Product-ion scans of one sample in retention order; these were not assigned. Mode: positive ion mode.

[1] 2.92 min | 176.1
strong (>30%): 55.9 72.9
medium (5-30%): 89.9 71.9 117.9 56.9 83.9 100.9 111.9 101.9
weak (<5%): 130.8 99.9 130.0 90.9

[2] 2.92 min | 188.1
strong (>30%): 56.9 55.9 146.9 146.8
medium (5-30%): 100.9 93.0 59.9 146.8 129.8 106.0

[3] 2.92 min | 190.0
strong (>30%): 55.9

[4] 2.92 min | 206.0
strong (>30%): 55.9 161.9 131.9 72.9 89.9 99.9 71.9 111.9
medium (5-30%): 159.9 113.9 91.0 83.9 147.9 134.8 129.9 113.9 95.9

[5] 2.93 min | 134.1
strong (>30%): 57.9 74.9 87.9
medium (5-30%): 55.9 51.0 89.0 77.0 64.9

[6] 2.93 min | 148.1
strong (>30%): 72.9 102.0 89.9 51.0 102.9 71.9 61.9
medium (5-30%): 55.9

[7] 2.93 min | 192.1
strong (>30%): 55.9 100.9 72.9 56.9
medium (5-30%): 119.0 89.9 53.9 101.9 56.9

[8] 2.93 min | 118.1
strong (>30%): 55.9 72.9 58.0 59.9 57.9 76.9
medium (5-30%): 71.9 98.9 118.0 56.9 59.0 89.9
weak (<5%): 56.0

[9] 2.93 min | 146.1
strong (>30%): 55.9 72.9 59.9 56.9 100.9
medium (5-30%): 60.9 100.9 71.9 116.9 100.9 101.9
weak (<5%): 146.0 87.9

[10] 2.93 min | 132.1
strong (>30%): 72.9 55.9
medium (5-30%): 73.9 71.9 62.9 56.9 89.9 90.9 62.9

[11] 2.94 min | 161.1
strong (>30%): 74.9 84.9 57.9 98.9 57.9 55.9
medium (5-30%): 56.9 91.0 55.9 146.0 55.9 161.0 115.9 73.9

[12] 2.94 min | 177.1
strong (>30%): 72.9 55.9
medium (5-30%): 71.9 89.9 117.9 96.9 56.9 112.9 100.9 149.0
weak (<5%): 113.9 116.9 94.9 73.9 93.0 91.0

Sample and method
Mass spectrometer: ABI Sciex 5600 TripleTOF
Run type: standard
Material: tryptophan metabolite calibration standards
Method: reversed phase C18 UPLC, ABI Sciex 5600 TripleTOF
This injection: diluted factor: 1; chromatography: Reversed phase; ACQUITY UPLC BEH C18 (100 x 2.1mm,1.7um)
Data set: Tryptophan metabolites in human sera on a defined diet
